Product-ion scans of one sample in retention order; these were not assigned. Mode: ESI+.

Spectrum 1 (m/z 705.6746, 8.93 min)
mz,intensity
116.0833,46
135.0506,87
188.1004,43
226.9520,100
227.9616,44
274.1422,44
328.3112,46
362.9219,68
378.3044,49
424.1653,43
430.9132,97
437.1915,55
493.3428,47
494.8468,46
495.5729,68
515.8800,54
553.2242,47
564.4672,43
566.8908,57
597.1376,44
605.2567,53
618.7403,55
686.3673,56
691.4703,47
701.8436,52
702.4967,43
702.7507,51
703.3971,43

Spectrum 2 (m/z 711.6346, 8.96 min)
mz,intensity
708.5267,4
709.4656,100
709.5485,6

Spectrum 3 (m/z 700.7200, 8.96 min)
mz,intensity
158.9636,49
163.8242,26
185.1372,32
220.9347,28
226.9487,100
292.8966,26
360.9702,33
362.9275,29
367.2614,28
391.0586,34
398.9049,32
420.2845,32
424.9070,28
430.9081,51
431.9173,43
482.9183,26
494.3241,37
521.8220,35
550.4656,30
566.8917,42
599.3469,38
625.0023,26
661.3912,27
683.5270,37
684.5485,28
696.4550,31
698.5625,28
698.9623,29

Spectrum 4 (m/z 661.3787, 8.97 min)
mz,intensity
143.9359,79
217.1179,79
226.9535,81
230.9274,67
242.9336,79
262.9313,67
297.0834,73
308.1221,67
313.2889,79
315.1973,83
366.9075,71
378.9004,94
443.2060,71
473.3759,77
532.2286,71
570.1924,79
578.1268,79
597.4192,67
607.7654,83
625.3855,69
629.2011,54
651.9167,87
658.3588,100
658.5477,87
659.4275,69
659.4888,89

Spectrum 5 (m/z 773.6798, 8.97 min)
mz,intensity
127.0349,28
145.0457,28
161.1304,30
173.1480,49
215.0615,28
221.2513,36
226.9510,47
265.1690,25
270.2384,25
301.2274,29
313.1480,26
313.2761,25
314.2762,25
330.2356,26
337.2714,37
360.8832,24
362.9237,70
372.1827,28
444.8036,24
475.3157,25
497.3044,100
521.3121,73
572.5613,32
575.4933,33
634.8564,26
770.5128,34
771.5046,43
771.9675,26

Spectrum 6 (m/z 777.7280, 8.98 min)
mz,intensity
127.0442,5
179.8604,4
185.0480,4
185.1319,4
226.9539,11
264.9359,4
285.2364,9
301.2193,5
313.2737,7
319.9601,5
337.2767,7
359.3579,5
364.1951,4
369.1678,5
388.2973,5
396.2191,4
440.3371,4
457.3093,5
475.3250,4
497.3071,19
521.3065,15
522.3113,7
533.4509,4
653.4017,5
653.9563,4
733.1360,4
748.4202,4
775.4754,100

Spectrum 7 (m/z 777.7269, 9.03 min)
mz,intensity
119.0870,8
189.1663,7
214.1485,8
226.9525,14
243.1771,8
257.2735,9
277.7121,10
288.9257,9
302.2265,8
313.2715,24
337.2702,11
340.2957,7
341.2856,9
354.2120,8
392.2206,7
423.3386,22
461.4891,7
497.3091,36
497.3825,11
498.3233,13
521.3058,18
522.3201,8
522.6000,8
535.4320,8
685.9918,9
774.9316,10
775.4785,100
775.5642,10

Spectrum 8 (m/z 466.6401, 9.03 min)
mz,intensity
162.0029,63
190.9963,54
208.0516,75
214.2712,78
242.2798,54
270.3138,100
277.7353,65
331.2781,74
332.8228,69
353.3025,59
358.2684,78
397.2535,68
398.8257,62
401.1898,79
419.2369,66
465.1213,51

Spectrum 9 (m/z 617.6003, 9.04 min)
mz,intensity
143.1325,72
190.0486,78
226.9441,78
227.0580,81
235.1226,76
263.1230,87
280.0516,76
287.1796,65
305.1743,98
330.1924,70
340.1525,78
343.2977,76
364.2633,74
420.1827,81
477.8244,76
523.5511,76
535.3378,94
547.4307,67
551.3534,100
573.0569,65
582.8497,72
598.4770,78
615.5762,85

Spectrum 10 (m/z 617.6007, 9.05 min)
mz,intensity
133.0874,54
221.1389,63
226.9451,90
263.1295,55
305.2159,62
333.2585,71
351.2296,53
355.2314,54
360.2468,52
379.2415,53
398.8375,52
413.2646,54
425.7526,59
470.3372,52
479.7315,53
494.2889,61
528.4298,52
561.4923,53
571.0673,54
582.8640,51
586.4776,67
586.8487,61
603.4610,55
608.9435,53
614.5027,56
615.3978,100
615.5480,91
615.8378,51

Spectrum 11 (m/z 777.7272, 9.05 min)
mz,intensity
142.0584,16
142.1699,14
226.9536,16
239.2352,16
283.2743,16
288.9174,15
312.2543,17
313.2824,14
314.2609,15
329.8489,14
405.0052,14
410.1516,16
423.3522,14
437.2190,15
479.2173,14
494.5677,21
497.3062,89
499.3339,19
521.1951,15
521.3084,66
646.4250,20
647.4332,14
664.9838,14
712.2460,14
715.4042,14
717.4655,16
749.8469,14
775.4752,100

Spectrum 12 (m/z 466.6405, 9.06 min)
mz,intensity
140.9576,84
173.1559,79
214.2452,71
219.9981,82
230.8338,87
239.2349,73
242.2830,68
254.1330,84
265.1334,82
274.1585,66
287.0919,66
287.8882,68
387.1608,68
389.2035,64
396.8846,71
400.8271,100
406.2556,91
430.4381,77
459.9257,77
463.3676,89

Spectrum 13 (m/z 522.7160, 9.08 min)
mz,intensity
164.9037,80
184.8896,83
241.1601,77
242.1673,75
252.8721,78
262.8834,67
270.2814,73
288.9160,87
299.2488,72
319.1956,68
345.9691,83
424.3420,63
431.6907,72
432.7787,67
443.3523,73
455.2482,73
456.2805,88
462.7388,80
470.1136,83
479.9938,67
483.3742,65
489.2942,75
498.3861,73
504.8486,93
507.2610,85
519.3486,92
519.4075,77
520.5831,100

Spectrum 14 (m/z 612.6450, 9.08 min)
mz,intensity
117.0890,91
121.0956,79
138.0925,75
184.8885,63
213.1082,63
249.1895,91
300.2444,75
321.2040,63
369.1415,74
435.3036,100
449.7874,74
463.2997,89
479.8543,72
487.5922,67
514.3359,67
519.0447,74
536.6461,61
542.8920,77
545.0316,75
546.3425,72
546.7705,91
559.3544,63
576.8129,68
595.4719,96
597.4663,47
609.2490,72

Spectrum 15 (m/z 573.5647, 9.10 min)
mz,intensity
123.0788,59
135.0499,100
226.9533,54
267.9797,60
319.6863,54
327.2774,57
367.0986,60
371.1551,56
413.3783,54
417.6863,54
424.8994,54
425.3056,55
442.9720,61
446.1608,59
452.2849,56
458.3271,78
460.8740,56
478.9347,57
485.3841,54
502.1111,59
509.2081,82
515.3832,55
518.3737,55
527.3651,63
545.8818,60
570.2977,55
570.3358,91
570.8658,60

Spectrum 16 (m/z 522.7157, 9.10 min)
mz,intensity
100.1254,61
119.0827,59
241.1525,56
269.2191,67
270.3117,100
284.3272,56
313.2823,59
352.9139,59
384.0039,68
388.8504,58
479.3546,64
487.2843,73
499.2836,65
501.3177,55
519.4254,55
519.8290,61
520.5779,79

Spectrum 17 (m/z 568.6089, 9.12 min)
mz,intensity
107.0862,35
133.0853,48
158.9691,56
177.1089,67
186.0510,42
190.9716,45
220.9363,37
226.9536,45
255.0855,39
263.1285,36
287.1259,48
294.9381,36
309.2553,45
311.2638,62
313.3104,41
314.2763,41
327.2054,40
345.0479,48
362.9276,59
364.8753,45
419.3187,50
439.3065,37
454.7937,36
504.8170,38
551.4596,100
552.4618,72
555.9941,36
564.8411,39

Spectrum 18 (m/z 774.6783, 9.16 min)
mz,intensity
72.0229,45
175.1048,51
226.9470,83
230.9958,52
231.1943,44
233.1774,45
238.9959,42
273.2012,46
298.8774,42
301.2200,47
313.2733,71
325.1143,41
347.0400,50
359.2606,38
368.2592,43
413.2698,43
475.3259,56
487.2149,46
497.3026,100
498.9040,42
522.3038,60
576.5187,47
593.5653,39
653.3727,45
693.9858,39
705.5192,41
708.8743,42
720.8454,41

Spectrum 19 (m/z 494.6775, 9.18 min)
mz,intensity
203.1669,19
220.9448,24
226.9505,100
242.2749,45
246.9419,18
251.0432,21
288.9170,76
294.9373,18
298.3132,24
348.1527,18
356.9029,18
362.9215,47
377.3069,20
378.8624,20
381.2961,20
386.3826,18
394.3047,18
395.1626,21
422.7120,20
426.1414,23
430.3521,21
434.7308,20
460.2764,30
470.2430,27
475.3286,20
477.2293,22
492.5392,19
492.7999,23

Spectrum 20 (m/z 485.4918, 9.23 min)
mz,intensity
139.0788,53
154.0788,54
175.1442,42
187.1467,42
216.1782,45
216.9220,47
248.1572,50
304.9767,39
305.7208,42
325.8680,41
335.3622,54
352.8881,48
362.9321,52
371.1976,41
371.2283,49
380.3397,49
401.8648,46
420.8690,43
442.1913,40
458.3020,53
460.3150,53
476.2649,54
482.3205,47
482.3992,57
482.5300,59
482.8155,46
483.3180,100
483.3648,75

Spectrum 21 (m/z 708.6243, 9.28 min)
mz,intensity
135.0597,42
226.9497,61
228.9539,39
242.9401,40
262.0479,43
288.9289,38
342.2733,36
359.2557,35
372.8932,42
372.9432,35
457.2918,38
465.4343,43
494.5586,50
508.5834,36
522.2220,46
524.3616,37
565.3133,42
596.3738,40
628.4297,41
633.4086,37
664.8245,42
665.4557,38
683.3999,43
705.4584,54
705.5087,70
705.9869,51
706.5043,100
706.9803,65

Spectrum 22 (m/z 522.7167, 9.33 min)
mz,intensity
173.1507,73
185.8907,80
202.1270,78
252.0559,71
301.2137,68
345.9093,76
348.6795,81
359.2672,90
371.1585,73
381.2981,68
384.2765,80
385.2328,66
411.8701,68
433.1880,70
434.8587,100
455.1795,68
465.3143,71
468.0914,81
479.2913,75
488.3155,85
501.4019,66
504.2845,75
516.3453,73
517.6277,76
520.3912,73

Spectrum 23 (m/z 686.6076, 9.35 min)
mz,intensity
161.0922,43
205.0881,39
226.9560,38
229.1403,35
242.9239,63
254.1353,51
287.2599,56
309.1949,39
319.1163,39
320.1836,50
391.6759,39
407.1096,35
424.8858,35
481.6982,43
489.1999,64
515.7747,43
543.4095,36
556.8326,46
558.6937,36
615.3871,42
620.9185,36
622.5460,35
648.2878,35
650.9506,37
683.4368,98
683.5917,39
683.9783,74
684.4514,100

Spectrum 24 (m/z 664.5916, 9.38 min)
mz,intensity
142.8228,20
158.9625,24
166.0934,25
194.0468,24
200.9513,24
298.1608,20
350.2970,27
364.7221,28
367.9901,29
377.2552,19
423.3939,22
441.3957,25
487.3662,22
495.2643,21
498.9041,20
498.9352,20
565.3643,21
598.8635,21
599.4626,21
608.3677,21
621.4162,20
628.4235,24
653.4304,21
661.4771,52
661.9603,100
662.4568,51
662.9562,23
664.5908,20

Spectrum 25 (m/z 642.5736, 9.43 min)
mz,intensity
117.0538,24
139.0709,28
155.1789,26
226.9530,26
232.1225,24
242.9233,25
362.9297,25
381.3508,24
386.2121,26
397.3693,25
402.2408,26
424.8875,25
471.3336,31
490.3173,26
506.2914,28
544.9725,29
569.3018,29
594.8513,26
611.8365,30
631.4317,41
631.9351,26
632.4391,30
639.3964,25
639.4464,49
639.9409,65
640.0135,26
640.4453,100
640.9528,63

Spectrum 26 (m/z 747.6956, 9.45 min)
mz,intensity
164.9020,56
172.1306,41
183.1143,53
185.0448,46
200.9456,41
220.2102,44
226.9456,73
228.9444,42
285.2364,48
312.2812,42
313.2790,100
371.1807,44
381.2817,41
381.3206,40
385.2296,49
386.2353,56
389.3047,40
427.1858,42
441.1589,51
495.2932,53
497.3155,40
498.3087,47
609.4136,42
611.4048,42
709.3702,70
710.4058,56
744.5833,44
745.3997,44

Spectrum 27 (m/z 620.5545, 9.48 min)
mz,intensity
141.1583,48
144.0766,36
147.1164,40
226.9511,40
227.9551,34
254.1419,43
254.2910,37
310.1757,36
341.3348,54
343.1866,37
358.1624,37
384.3385,36
486.1286,37
496.8354,35
503.2343,36
505.3480,35
545.5366,37
554.3846,37
601.3698,35
606.4576,63
608.8691,41
609.7435,46
615.0915,35
617.4122,46
617.9274,100
618.4349,63
618.9404,72
618.9818,35

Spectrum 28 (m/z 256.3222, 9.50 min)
mz,intensity
78.9290,68
137.0951,73
169.8924,73
178.9853,57
184.8280,56
187.9823,65
189.1628,73
193.8996,59
194.1851,51
197.0351,87
208.9387,71
217.0762,60
222.9915,54
224.2115,100
231.0567,53
233.0590,47
237.2287,65
240.2697,78
243.1593,85

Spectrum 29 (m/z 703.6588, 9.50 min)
mz,intensity
106.0052,24
121.1037,20
158.9616,51
187.0395,22
196.0001,20
215.1717,21
226.9494,91
261.1619,29
277.0249,21
337.1812,22
342.8394,22
347.1898,23
362.9198,27
363.9391,28
382.1171,23
393.2877,26
430.9120,100
431.9034,33
466.5326,23
475.2769,23
494.5683,21
498.8976,43
508.9005,26
566.8788,27
567.8978,25
668.4188,22
669.9580,22
701.4361,27

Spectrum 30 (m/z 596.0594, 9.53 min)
mz,intensity
98.0924,44
133.0870,52
178.1265,57
184.8829,48
188.0997,46
224.1669,52
257.2406,45
265.2557,46
297.3123,56
313.2737,52
320.1903,62
337.2680,65
339.2905,45
358.2596,55
377.2238,52
454.1935,47
456.8354,53
472.7901,45
488.3194,67
550.7441,45
564.5312,79
571.9597,66
578.5126,55
587.4110,100
587.8929,56
588.4096,48
592.8444,55
596.0660,51

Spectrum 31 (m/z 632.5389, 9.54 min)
mz,intensity
158.9592,6
166.9304,7
186.1154,7
226.9480,17
263.1339,7
296.0955,6
333.1593,7
346.1858,6
352.8525,8
360.2586,8
362.9279,22
377.1581,6
454.7832,8
481.4137,7
483.3499,6
492.8746,6
498.9041,12
529.3387,7
553.3484,8
566.8925,7
573.6409,7
596.8144,6
598.3943,100
598.8959,40
599.3964,18
599.9042,9
600.9190,8
630.4135,9

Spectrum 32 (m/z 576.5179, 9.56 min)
mz,intensity
151.1551,50
188.1026,43
226.9481,41
235.0883,44
271.0234,54
293.1105,48
306.8826,37
341.3343,52
343.1271,40
371.1537,46
384.8296,39
421.2468,38
442.8634,38
444.8696,38
500.4029,48
507.1113,51
511.7870,42
513.2827,42
532.7968,38
540.9672,59
565.8824,90
566.4149,100
566.8934,50
569.8680,56
573.1314,47
573.4191,39
573.9035,69
574.4029,66

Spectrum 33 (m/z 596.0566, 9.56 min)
mz,intensity
136.1137,33
145.0598,36
158.9599,33
175.1486,34
177.1135,45
226.9507,59
271.0365,37
273.1734,29
290.1845,31
291.2295,29
294.9394,30
313.2719,100
314.2804,69
340.2946,33
390.9160,36
401.2922,30
553.3394,36
561.4949,31
562.3682,30
563.7990,39
573.9034,39
575.5684,32
583.2612,31
585.4178,34
587.4257,35
587.8984,31
594.3138,29
594.3574,32

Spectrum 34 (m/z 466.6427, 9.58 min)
mz,intensity
85.9616,75
152.1622,67
161.9570,98
187.9306,75
196.9653,67
198.1625,80
208.8640,87
208.9877,82
223.9018,80
242.2871,45
260.8534,76
308.8691,100
329.1723,69
340.9041,80
382.3545,78
397.3620,49
398.3435,73
419.7979,85
426.3098,76
432.0442,85
434.0982,65
445.0835,100
445.8479,69
464.3649,67

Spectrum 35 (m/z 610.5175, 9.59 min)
mz,intensity
124.1446,7
133.0984,7
145.0254,11
177.0558,13
177.1637,8
179.0599,6
200.9532,6
284.2253,6
308.2574,8
335.0835,7
407.3259,7
418.9339,8
473.8812,7
491.3363,7
535.3580,7
540.7957,8
554.5052,6
576.3218,6
576.3812,100
576.4803,6
576.8257,7
576.8847,76
577.3859,25
577.8914,8
578.3930,7
580.3665,6
589.3995,6
608.4200,7

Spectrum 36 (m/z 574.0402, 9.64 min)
mz,intensity
90.9754,54
147.0027,100
166.0983,75
220.9310,55
221.1381,52
226.9462,52
262.1791,55
264.1321,55
288.9246,54
306.8858,69
362.7746,61
369.2007,56
371.1073,54
371.1553,72
439.7634,72
440.6610,76
441.3547,69
483.2928,54
504.8369,58
508.3843,56
519.0239,52
535.1138,79
539.4312,56
565.8822,77
567.4473,58
570.8464,77
571.4082,56
571.8406,59

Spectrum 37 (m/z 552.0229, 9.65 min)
mz,intensity
115.1158,20
166.0898,22
210.1197,34
214.1561,23
232.1267,33
298.1690,19
320.1813,20
333.1922,18
342.2062,19
358.2714,34
417.2387,82
422.8329,22
481.2723,25
492.1927,19
521.3572,18
537.9860,21
539.6674,25
540.8904,26
543.3835,100
543.7338,20
543.8782,63
544.3868,60
549.3303,29
549.4877,22

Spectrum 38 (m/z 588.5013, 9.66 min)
mz,intensity
123.1180,7
129.0705,5
177.0552,7
268.0993,8
296.2567,6
313.2740,5
320.8567,6
336.2540,6
388.8531,7
465.3645,7
548.3653,6
553.3875,12
553.8965,9
554.3699,100
554.6837,7
554.7773,7
554.8769,39
555.3730,39
555.8765,23
556.3734,8
556.4379,7
557.4100,6
562.3681,7
565.3451,7
584.8959,7
585.3825,6
586.3747,7
586.5058,8

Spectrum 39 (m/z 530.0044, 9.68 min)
mz,intensity
133.0811,41
177.1028,39
209.1516,39
221.1400,36
226.9485,92
232.1257,34
233.1243,39
255.1321,37
305.1557,38
311.9282,36
327.1967,36
337.2707,39
348.7230,39
358.7645,42
373.2188,40
380.2833,39
392.7552,35
396.7326,40
402.8042,41
508.3037,37
515.3312,39
517.5245,56
519.3867,37
521.3608,99
522.3752,100
530.0119,44

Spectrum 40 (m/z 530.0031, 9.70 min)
mz,intensity
133.0877,19
144.0788,18
155.1792,17
166.0909,17
188.1002,17
204.1402,16
210.1127,30
226.9472,27
232.1285,16
254.1321,17
276.1616,16
278.1924,17
295.7364,16
336.7543,18
374.9049,18
380.7805,17
395.2208,15
418.9872,20
491.0942,15
495.8595,16
504.3369,17
521.3625,100
521.8707,64
522.3675,24
527.3899,43
528.3942,33

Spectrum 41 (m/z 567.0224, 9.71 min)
mz,intensity
144.0932,7
158.9620,15
193.0111,6
226.9075,5
226.9521,20
227.9519,11
261.0079,5
294.9403,6
306.8896,5
311.2557,5
314.2858,8
362.9267,17
399.3613,5
430.9120,6
514.8981,5
532.3580,100
532.7051,5
532.8599,40
532.9450,6
533.2315,5
533.3691,33
533.8655,10
534.3644,5
545.6149,5
549.4878,6
564.8817,6
564.9479,6
565.3768,11

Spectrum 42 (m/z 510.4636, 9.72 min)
mz,intensity
133.0839,21
166.0884,17
188.1082,9
199.1248,9
202.1011,9
210.1230,10
213.0871,8
232.1304,17
276.1523,10
306.8934,13
373.2159,25
373.7099,16
384.7363,8
385.3662,8
402.8089,9
467.3405,11
469.3579,9
481.2582,8
492.7275,12
499.3570,29
499.8569,16
500.3571,13
501.3609,9
507.3387,19
508.3113,11
508.3749,27
508.5812,100
508.8846,8

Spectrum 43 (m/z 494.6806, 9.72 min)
mz,intensity
89.0781,52
158.9615,44
183.0068,48
205.1281,43
226.9536,86
229.1403,56
237.1127,41
248.1093,43
270.3223,100
288.9217,47
289.9272,44
325.1667,49
382.3045,47
396.9236,44
429.3323,36
432.3055,40
440.1399,41
452.2159,47
453.0499,41
456.2960,44
472.9380,69
477.4059,53
490.8079,44
492.5488,85

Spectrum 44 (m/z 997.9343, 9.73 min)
mz,intensity
183.1171,29
184.8825,37
226.9499,100
320.8677,30
327.3017,29
345.0211,29
392.1725,35
466.2240,38
500.3277,31
509.3415,30
524.8212,31
557.2696,30
565.1233,33
587.5372,33
614.3807,35
644.6754,34
646.4288,31
706.2192,31
765.4285,31
802.4159,31
820.4586,30
867.4597,35
882.0322,39
952.6879,40
980.6776,30
993.7765,30
995.6614,33
996.4255,36

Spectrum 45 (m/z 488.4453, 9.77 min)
mz,intensity
133.0824,28
144.0763,47
155.0977,30
199.1217,43
210.1198,28
214.1543,33
221.1425,29
224.1133,29
224.1461,26
226.9504,39
232.1318,41
243.1475,29
298.1678,29
304.2457,30
336.2576,32
351.1967,100
362.2247,53
416.9163,32
424.3195,65
477.3434,77
478.3380,27
478.8369,31
481.2674,36
485.3106,47
485.3410,35
485.8470,32
486.3557,46
486.9354,28

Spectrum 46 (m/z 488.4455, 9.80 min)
mz,intensity
133.0832,22
144.0756,39
232.1263,26
351.1960,77
352.2000,26
477.3383,100
477.8388,33
478.3389,40
485.3217,24
485.8459,36
486.8554,24

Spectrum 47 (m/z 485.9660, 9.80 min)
mz,intensity
166.0880,35
177.1119,27
188.0995,31
210.1152,28
211.1130,33
216.9276,28
232.1272,39
265.1549,27
298.1602,29
307.1680,29
331.1751,31
351.6989,47
380.2868,28
387.3902,27
419.2268,32
443.2838,27
453.7958,29
456.3373,28
471.3024,30
477.3452,100
477.8440,58
481.2752,43
482.5273,30
483.3022,40
483.3770,41

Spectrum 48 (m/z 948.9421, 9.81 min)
mz,intensity
134.0873,82
158.9622,63
177.1106,56
185.1148,62
216.9207,66
226.9491,100
266.0468,60
288.9195,85
294.9355,76
306.8228,94
329.2297,65
357.1226,79
494.5386,57
494.5766,68
498.8889,62
583.2458,59
622.4106,59
636.2083,66
639.3040,74
671.2716,62
677.4261,59
721.4121,62
763.1105,56
864.7576,60
903.2786,56
906.3793,71
931.7161,66
941.3441,57

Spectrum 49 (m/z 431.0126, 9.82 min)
mz,intensity
122.0495,6
135.0456,7
145.9023,6
158.9627,10
193.1607,6
205.0225,8
210.7781,8
216.0515,6
224.1790,6
224.9155,6
226.9514,100
228.9534,10
239.0162,6
267.2333,6
287.1822,11
294.9305,10
297.9855,6
331.2156,7
353.2903,8
362.9307,6
365.3037,6
391.0931,6
391.2033,6
401.2365,8
412.2488,7
413.3202,7
428.7254,8
429.2903,6

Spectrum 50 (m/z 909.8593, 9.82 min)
mz,intensity
226.9502,100
294.9429,32
330.9078,28
369.9854,27
380.7766,23
397.2326,23
417.3432,24
430.9214,31
430.9574,27
452.0125,26
486.8039,30
495.1286,29
497.3096,26
498.9040,32
522.5948,64
524.8391,26
528.3736,34
633.3317,23
634.8728,40
635.8750,29
657.3428,26
669.1658,29
713.4503,26
739.2838,31
739.5241,25
777.5673,40
778.7814,23
905.3627,27

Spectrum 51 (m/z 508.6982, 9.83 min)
mz,intensity
175.0986,54
184.8878,42
214.1602,56
243.9391,45
256.3002,45
263.0824,50
275.3419,51
302.1772,54
306.8094,45
312.3238,54
341.0293,51
341.2204,56
341.3381,46
346.8010,43
371.1537,100
373.1615,45
373.2115,56
380.2759,65
388.8453,49
427.2310,57
451.0357,45
460.1507,44
467.3428,65
471.8002,58
488.5089,57
499.3575,58
499.8352,43
505.3921,45

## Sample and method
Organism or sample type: Cyanobacteria
MS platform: maXis
Preparation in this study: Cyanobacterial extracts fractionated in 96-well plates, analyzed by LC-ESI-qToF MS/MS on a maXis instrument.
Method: LC-ESI-qToF MS/MS, maXis
Title: Cyanobacteria
